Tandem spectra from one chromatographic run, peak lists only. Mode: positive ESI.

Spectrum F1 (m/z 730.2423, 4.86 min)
184.072,"8"
184.085,"1"
277.224,"1"
284.327,"2"
341.013,"1"
371.100,"2"
371.116,"1"
429.090,"4"
571.480,"2"
589.486,"26"
597.380,"1"
712.461,"2"
712.501,"2"
730.240,"100"

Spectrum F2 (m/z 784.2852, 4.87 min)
100.112,"15"
184.073,"27"
599.474,"3"
601.475,"3"
623.493,"2"
625.511,"31"
643.491,"3"
643.526,"12"
643.564,"6"
721.515,"4"
724.487,"3"
726.518,"5"
766.536,"43"
784.286,"100"

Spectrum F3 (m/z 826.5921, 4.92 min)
184.073,"15"
284.336,"1"
327.273,"1"
549.486,"1"
641.506,"1"
643.516,"1"
667.525,"3"
685.483,"1"
685.536,"2"
741.555,"2"
767.519,"2"
808.580,"41"
809.533,"1"
826.588,"100"

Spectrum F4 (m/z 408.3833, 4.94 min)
57.073,"4"
71.088,"3"
113.133,"2"
149.023,"100"
167.034,"16"
195.127,"1"
261.159,"1"
279.161,"8"
321.210,"2"
322.213,"2"
373.297,"2"
391.285,"39"
391.351,"2"
408.385,"33"

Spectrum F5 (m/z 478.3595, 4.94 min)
116.968,"14"
134.978,"2"
152.988,"1"
195.036,"100"
284.331,"38"
478.356,"21"

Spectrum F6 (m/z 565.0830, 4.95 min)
116.967,"3"
195.035,"22"
268.950,"3"
295.003,"1"
310.996,"4"
329.006,"11"
353.045,"3"
369.881,"1"
371.053,"100"
565.081,"10"

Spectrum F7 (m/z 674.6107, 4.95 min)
184.070,"7"
185.075,"1"
195.036,"2"
250.261,"1"
284.330,"100"
391.065,"1"
545.468,"2"
656.519,"3"
674.610,"13"

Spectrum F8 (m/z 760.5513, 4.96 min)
124.999,"1"
184.072,"20"
341.299,"1"
601.513,"14"
619.481,"1"
619.520,"5"
702.501,"1"
724.487,"1"
742.537,"11"
758.125,"1"
760.562,"100"

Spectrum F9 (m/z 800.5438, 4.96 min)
184.073,"68"
311.254,"6"
325.269,"5"
341.302,"5"
375.288,"5"
559.432,"7"
617.503,"4"
640.395,"4"
641.509,"27"
659.519,"17"
682.442,"14"
764.516,"6"
782.551,"100"
783.510,"4"

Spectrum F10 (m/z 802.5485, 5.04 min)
184.073,"46"
643.526,"3"
661.531,"1"
784.582,"100"
800.003,"2"

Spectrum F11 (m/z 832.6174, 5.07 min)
184.074,"15"
598.489,"2"
647.503,"1"
655.521,"1"
673.522,"3"
756.545,"2"
772.457,"2"
772.479,"1"
773.495,"1"
774.565,"100"
814.539,"3"
814.583,"1"
832.613,"75"

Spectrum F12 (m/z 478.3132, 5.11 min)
88.076,"1"
100.112,"3"
116.968,"14"
134.978,"3"
152.989,"2"
195.036,"100"
284.330,"41"
418.299,"1"

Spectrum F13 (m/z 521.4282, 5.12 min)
59.062,"14"
59.070,"4"
88.075,"7"
116.968,"16"
195.036,"67"
196.031,"5"
237.084,"23"
238.087,"19"
284.329,"6"
419.335,"5"
489.406,"11"
503.459,"13"
504.333,"13"
521.425,"100"

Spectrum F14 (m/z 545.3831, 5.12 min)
59.061,"9"
59.071,"2"
59.081,"4"
195.036,"8"
232.978,"7"
314.304,"3"
427.008,"6"
545.390,"100"

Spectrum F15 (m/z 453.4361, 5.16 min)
197.200,"9"
198.185,"27"
215.212,"8"
217.016,"4"
225.233,"3"
226.216,"10"
253.264,"3"
254.245,"11"
259.067,"11"
281.296,"11"
282.279,"38"
299.304,"9"
354.373,"8"
453.441,"100"

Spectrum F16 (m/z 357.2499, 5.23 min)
118.917,"4"
135.134,"3"
162.948,"30"
162.970,"4"
222.020,"4"
236.244,"10"
236.968,"4"
239.161,"4"
269.264,"4"
339.250,"10"
340.325,"3"
340.357,"10"
348.243,"40"
357.254,"100"

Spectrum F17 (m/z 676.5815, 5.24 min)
86.098,"2"
125.001,"5"
184.074,"100"
185.077,"38"
658.537,"8"
674.383,"4"

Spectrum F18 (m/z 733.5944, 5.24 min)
184.074,"30"
675.544,"100"
733.586,"22"

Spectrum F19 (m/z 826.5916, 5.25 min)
184.073,"21"
325.279,"1"
327.290,"6"
337.277,"1"
339.288,"1"
373.276,"1"
375.285,"1"
385.274,"4"
641.525,"1"
667.531,"1"
767.524,"1"
808.584,"76"
809.523,"3"
826.589,"100"

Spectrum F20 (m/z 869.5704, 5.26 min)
184.073,"22"
505.230,"1"
675.544,"100"
697.528,"1"
869.569,"25"

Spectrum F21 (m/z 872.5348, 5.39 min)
184.073,"14"
678.505,"100"
872.538,"35"

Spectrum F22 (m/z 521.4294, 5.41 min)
59.062,"58"
116.969,"2"
195.038,"14"
327.391,"3"
420.272,"8"
521.433,"100"

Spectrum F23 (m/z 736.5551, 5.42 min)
184.073,"29"
311.257,"9"
328.262,"1"
339.288,"2"
340.294,"2"
341.298,"2"
540.475,"2"
551.492,"2"
577.498,"1"
595.472,"84"
678.506,"100"

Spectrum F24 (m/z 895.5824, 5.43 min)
184.073,"22"
701.557,"100"
895.581,"20"

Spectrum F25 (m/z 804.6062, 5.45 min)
184.073,"20"
185.078,"2"
325.273,"2"
339.291,"4"
351.291,"4"
365.305,"2"
645.531,"2"
663.494,"5"
705.528,"4"
746.538,"3"
761.477,"2"
786.596,"13"
787.553,"4"
804.603,"100"

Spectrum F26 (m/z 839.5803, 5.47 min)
184.073,"3"
339.290,"2"
340.291,"2"
385.279,"1"
386.269,"2"
623.500,"2"
640.462,"1"
649.517,"8"
650.522,"100"
699.530,"1"
780.512,"1"
781.547,"5"
822.539,"14"
839.580,"50"

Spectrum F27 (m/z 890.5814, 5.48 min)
327.291,"1"
339.290,"3"
385.274,"19"
387.291,"1"
389.304,"2"
391.320,"27"
611.549,"1"
613.520,"100"
701.551,"1"
855.548,"3"
873.548,"28"
890.576,"28"

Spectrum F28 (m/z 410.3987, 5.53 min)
71.086,"3"
113.135,"4"
115.074,"5"
149.023,"41"
167.030,"9"
184.077,"7"
261.155,"7"
279.162,"9"
392.427,"34"
393.222,"7"
393.237,"4"
393.318,"7"
393.363,"4"
410.402,"100"

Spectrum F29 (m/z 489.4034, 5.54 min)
59.063,"25"
133.084,"1"
137.064,"1"
165.058,"1"
167.071,"1"
195.039,"1"
207.102,"1"
237.079,"1"
295.134,"1"
431.353,"11"
431.375,"2"
489.404,"100"

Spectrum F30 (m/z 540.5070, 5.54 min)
59.062,"26"
89.060,"4"
133.081,"3"
133.092,"1"
177.113,"2"
195.031,"6"
225.121,"7"
250.250,"2"
253.106,"6"
327.203,"27"
522.483,"10"
522.512,"14"
523.400,"19"
540.507,"100"

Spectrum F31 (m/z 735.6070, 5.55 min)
125.000,"1"
184.073,"49"
185.081,"1"
339.290,"1"
340.293,"2"
550.491,"10"
563.495,"5"
573.516,"1"
576.517,"3"
594.448,"1"
594.504,"1"
594.531,"2"
677.557,"100"
717.553,"3"

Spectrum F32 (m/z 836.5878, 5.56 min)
184.072,"13"
600.504,"1"
651.533,"5"
776.017,"1"
778.534,"100"
818.553,"1"
836.582,"29"

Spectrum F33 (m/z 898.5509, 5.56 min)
184.073,"12"
704.520,"100"
898.550,"23"

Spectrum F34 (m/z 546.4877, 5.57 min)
83.086,"6"
100.113,"83"
184.070,"2"
195.031,"3"
247.204,"2"
447.422,"2"
466.417,"2"
528.428,"2"
528.477,"2"
546.485,"100"

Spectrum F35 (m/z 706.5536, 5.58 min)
125.000,"3"
184.074,"100"
185.076,"33"
186.077,"15"
385.273,"2"
577.510,"2"
704.263,"4"

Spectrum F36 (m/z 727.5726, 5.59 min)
146.981,"12"
184.073,"100"
521.455,"4"
522.460,"19"
543.434,"12"
544.440,"60"
667.429,"10"
668.433,"88"

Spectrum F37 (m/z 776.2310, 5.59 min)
184.072,"6"
223.064,"8"
266.998,"9"
281.051,"23"
297.083,"8"
341.018,"20"
355.070,"54"
371.101,"54"
429.089,"27"
445.119,"29"
503.107,"18"
519.140,"7"
741.193,"17"
776.230,"100"

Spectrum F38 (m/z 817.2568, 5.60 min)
59.062,"12"
184.073,"5"
339.291,"17"
340.293,"14"
363.289,"15"
364.294,"13"
628.529,"4"
730.537,"3"
782.536,"5"
782.567,"1"
799.563,"1"
799.596,"1"
800.552,"11"
817.257,"100"

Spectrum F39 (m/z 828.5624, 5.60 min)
184.073,"17"
327.289,"1"
339.290,"11"
375.290,"7"
551.506,"1"
639.530,"1"
729.522,"1"
768.475,"1"
775.524,"1"
793.536,"2"
810.596,"9"
811.546,"4"
828.557,"100"

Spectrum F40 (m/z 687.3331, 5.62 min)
89.059,"1"
177.105,"1"
184.074,"7"
286.242,"1"
311.258,"3"
312.260,"1"
521.455,"4"
545.455,"12"
545.490,"3"
546.167,"1"
546.460,"100"
546.528,"2"
575.481,"2"
575.509,"19"

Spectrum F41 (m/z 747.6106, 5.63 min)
184.073,"38"
671.555,"1"
689.556,"100"
747.602,"29"

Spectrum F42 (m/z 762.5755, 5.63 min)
184.073,"21"
577.513,"1"
621.486,"6"
702.263,"1"
704.520,"100"
762.566,"28"

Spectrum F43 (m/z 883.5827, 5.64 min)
184.073,"21"
283.018,"1"
623.503,"2"
649.517,"1"
689.558,"100"

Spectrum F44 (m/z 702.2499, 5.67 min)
125.000,"2"
184.073,"100"
185.076,"13"
238.252,"2"
250.253,"10"
355.070,"2"
371.100,"2"
492.476,"3"
504.478,"13"
506.496,"2"
522.488,"16"
540.496,"2"
684.540,"38"
692.518,"2"

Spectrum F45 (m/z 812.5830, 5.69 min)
184.073,"17"
627.533,"34"
653.551,"1"
754.537,"100"
794.568,"2"
812.578,"51"

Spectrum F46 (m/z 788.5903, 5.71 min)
184.074,"19"
603.526,"1"
647.500,"1"
730.535,"100"
788.591,"22"

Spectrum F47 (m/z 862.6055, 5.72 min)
184.074,"13"
602.525,"3"
802.490,"1"
804.553,"100"
862.610,"25"

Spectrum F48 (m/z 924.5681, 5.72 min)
184.074,"12"
730.536,"100"
924.565,"21"

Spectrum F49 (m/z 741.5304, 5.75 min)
184.073,"21"
547.464,"3"
551.503,"5"
552.503,"49"
558.460,"9"
569.454,"12"
600.504,"3"
682.459,"11"
693.440,"14"
724.524,"4"
730.533,"85"
731.535,"7"
732.541,"3"
741.524,"100"

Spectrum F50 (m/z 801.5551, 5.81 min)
184.073,"100"
185.076,"14"
219.174,"28"
339.290,"38"
365.306,"39"
601.522,"13"
616.536,"33"
621.484,"13"
730.540,"48"
731.546,"26"
743.539,"83"
780.548,"14"
781.561,"11"
783.570,"34"

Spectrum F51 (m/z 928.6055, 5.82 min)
184.071,"1"
341.305,"2"
627.531,"5"
651.533,"100"
730.547,"1"
732.545,"1"
733.543,"2"
734.550,"7"
911.561,"16"
928.592,"21"

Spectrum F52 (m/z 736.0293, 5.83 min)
184.073,"92"
185.075,"17"
476.313,"18"
551.500,"10"
557.457,"13"
595.471,"86"
682.456,"13"
694.444,"12"
706.506,"10"
718.529,"46"
719.540,"47"
730.534,"59"
731.534,"63"
736.031,"100"

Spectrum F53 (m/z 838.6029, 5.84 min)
184.073,"14"
651.533,"4"
652.532,"9"
653.541,"42"
697.505,"1"
780.553,"100"

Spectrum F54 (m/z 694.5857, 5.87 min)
125.000,"1"
184.073,"27"
185.075,"12"
186.078,"8"
187.081,"1"
303.231,"1"
339.288,"2"
565.505,"2"
579.529,"7"
659.525,"2"
692.334,"1"
694.577,"100"

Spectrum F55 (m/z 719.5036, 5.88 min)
86.098,"2"
125.000,"3"
184.074,"100"
185.077,"28"
557.534,"1"
576.508,"1"
717.241,"4"

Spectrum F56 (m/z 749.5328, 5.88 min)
184.073,"33"
185.075,"3"
476.321,"3"
496.315,"2"
497.338,"4"
502.337,"2"
564.502,"4"
577.519,"100"
691.533,"2"
691.576,"39"
704.556,"2"
718.545,"2"
730.538,"6"
742.534,"2"

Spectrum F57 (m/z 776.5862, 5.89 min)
184.074,"25"
577.516,"2"
591.531,"6"
604.534,"1"
635.511,"1"
718.536,"100"
776.578,"57"

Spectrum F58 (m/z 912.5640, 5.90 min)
184.073,"12"
718.536,"100"
854.573,"5"
912.561,"27"

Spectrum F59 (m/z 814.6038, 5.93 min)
184.074,"15"
341.306,"1"
342.307,"2"
343.312,"1"
627.537,"5"
628.540,"7"
629.542,"36"
673.512,"4"
756.555,"100"

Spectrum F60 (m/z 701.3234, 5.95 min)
125.005,"2"
184.073,"100"
265.271,"3"
286.245,"3"
299.264,"2"
559.473,"6"
560.477,"44"

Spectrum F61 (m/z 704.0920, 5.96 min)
86.098,"4"
125.000,"7"
166.063,"1"
184.074,"100"
185.076,"11"
685.562,"4"
686.567,"2"
701.316,"2"
702.318,"1"

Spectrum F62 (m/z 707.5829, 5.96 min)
125.000,"2"
184.073,"100"
185.076,"34"
186.078,"25"
187.081,"7"
689.571,"3"

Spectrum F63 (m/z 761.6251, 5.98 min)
184.073,"31"
685.561,"1"
703.574,"100"
761.621,"14"

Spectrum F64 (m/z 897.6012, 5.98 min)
184.073,"21"
685.567,"1"
703.574,"100"
897.602,"18"

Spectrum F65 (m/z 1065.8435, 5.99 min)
184.074,"16"
542.487,"7"
666.471,"5"
666.492,"5"
666.517,"1"
703.572,"100"
704.581,"5"
725.559,"73"
726.564,"2"
1065.848,"23"

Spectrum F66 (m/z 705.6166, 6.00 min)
86.098,"2"
125.000,"4"
184.074,"100"
185.077,"46"
186.078,"21"
687.568,"7"
703.322,"4"

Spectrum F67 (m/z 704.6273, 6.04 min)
86.098,"3"
125.000,"8"
166.063,"1"
184.074,"100"
184.851,"1"
184.963,"5"
185.076,"40"
503.501,"1"
627.493,"1"
686.567,"12"
702.319,"7"

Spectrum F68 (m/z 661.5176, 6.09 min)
264.270,"11"
280.262,"5"
502.497,"36"
520.508,"100"
600.474,"3"
643.519,"13"

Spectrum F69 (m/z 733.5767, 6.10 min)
86.098,"1"
125.000,"3"
184.074,"100"
185.077,"26"
186.078,"2"
731.208,"5"

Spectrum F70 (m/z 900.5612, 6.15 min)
184.073,"14"
705.590,"2"
706.536,"100"
732.554,"8"
900.571,"26"

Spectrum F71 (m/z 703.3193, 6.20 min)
124.999,"2"
184.074,"100"
561.488,"2"
562.490,"22"
685.569,"7"
701.321,"2"

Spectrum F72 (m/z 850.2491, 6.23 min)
223.063,"4"
267.000,"5"
281.051,"11"
297.083,"5"
341.019,"14"
355.070,"49"
371.101,"36"
429.086,"19"
445.119,"22"
503.106,"6"
519.138,"4"
577.122,"3"
815.213,"17"
850.246,"100"

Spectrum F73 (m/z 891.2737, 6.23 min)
59.062,"7"
184.074,"6"
341.304,"5"
355.078,"2"
629.552,"6"
630.549,"18"
631.558,"36"
771.506,"1"
830.522,"2"
831.506,"7"
831.539,"4"
832.583,"14"
833.585,"40"
891.278,"100"

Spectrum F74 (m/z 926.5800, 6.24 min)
184.074,"12"
732.551,"100"
926.580,"22"

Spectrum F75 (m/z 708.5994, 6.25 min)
125.000,"1"
184.074,"34"
185.076,"15"
186.078,"10"
187.081,"1"
264.271,"1"
579.529,"1"
706.324,"1"
708.591,"100"

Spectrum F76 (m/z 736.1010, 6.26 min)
86.098,"2"
125.000,"4"
184.073,"100"
185.076,"41"
186.078,"32"
187.080,"6"
717.589,"2"
720.551,"8"
721.557,"13"
722.560,"6"
732.551,"12"
733.557,"15"
734.557,"8"

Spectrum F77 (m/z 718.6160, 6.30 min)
86.098,"1"
125.000,"3"
184.074,"100"
185.076,"24"
538.517,"4"
556.527,"5"
577.510,"3"
700.584,"5"
716.291,"3"

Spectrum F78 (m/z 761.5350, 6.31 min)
125.000,"3"
184.074,"100"
185.077,"42"
186.078,"30"
187.082,"5"
620.530,"3"
759.137,"5"

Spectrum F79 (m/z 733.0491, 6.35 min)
86.098,"4"
125.000,"8"
166.063,"1"
184.074,"100"
184.963,"1"
185.076,"11"
496.340,"2"
730.205,"3"
731.208,"2"

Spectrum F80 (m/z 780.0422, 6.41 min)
184.072,"77"
185.075,"8"
575.499,"3"
597.484,"21"
638.519,"14"
639.524,"6"
721.476,"23"
721.551,"6"
732.549,"19"
733.553,"24"
734.558,"11"
758.564,"100"
759.568,"90"
760.573,"38"

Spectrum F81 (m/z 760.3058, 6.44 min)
86.097,"2"
125.000,"5"
184.073,"100"
185.076,"41"
186.077,"16"
758.133,"6"
758.563,"1"

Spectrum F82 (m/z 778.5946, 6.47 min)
184.073,"13"
351.289,"1"
593.548,"19"
606.553,"1"
637.518,"100"
720.552,"7"

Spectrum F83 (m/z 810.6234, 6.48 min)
125.000,"4"
184.074,"100"
185.077,"37"
186.078,"14"
807.989,"8"

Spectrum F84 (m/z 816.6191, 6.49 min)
184.073,"16"
576.506,"1"
631.562,"11"
675.531,"13"
758.568,"100"

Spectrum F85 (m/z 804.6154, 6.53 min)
184.074,"18"
619.566,"2"
649.519,"3"
663.531,"1"
745.477,"1"
746.568,"100"
784.582,"2"
804.615,"29"

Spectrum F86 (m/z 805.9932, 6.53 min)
184.073,"28"
185.076,"3"
623.506,"3"
746.563,"6"
747.572,"100"
748.573,"3"
784.585,"5"
785.591,"5"
786.590,"2"

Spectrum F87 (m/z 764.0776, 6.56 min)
184.073,"14"
563.506,"5"
579.527,"31"
601.513,"6"
602.525,"4"
623.502,"100"
626.518,"6"
721.458,"4"
721.488,"3"
722.489,"3"
746.575,"16"
747.572,"6"
758.566,"12"
759.569,"5"

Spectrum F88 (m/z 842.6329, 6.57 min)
184.073,"14"
657.575,"1"
701.547,"1"
784.582,"100"
842.632,"19"

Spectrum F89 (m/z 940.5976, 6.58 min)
184.073,"11"
746.567,"100"
940.593,"23"

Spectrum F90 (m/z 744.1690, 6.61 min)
184.073,"3"
264.268,"1"
546.519,"2"
564.532,"2"
601.517,"14"
602.521,"67"
603.524,"100"
726.583,"4"

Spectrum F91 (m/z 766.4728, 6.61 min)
203.180,"4"
265.252,"3"
269.226,"3"
330.279,"5"
339.288,"20"
361.274,"3"
623.516,"4"
625.514,"100"
626.569,"4"
626.943,"4"
627.156,"7"
627.350,"4"
627.536,"4"
764.078,"3"

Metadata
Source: Homo sapiens
Sample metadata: strain: HepG2; material: cultured liver cells; method: positive mode QTOF
Project: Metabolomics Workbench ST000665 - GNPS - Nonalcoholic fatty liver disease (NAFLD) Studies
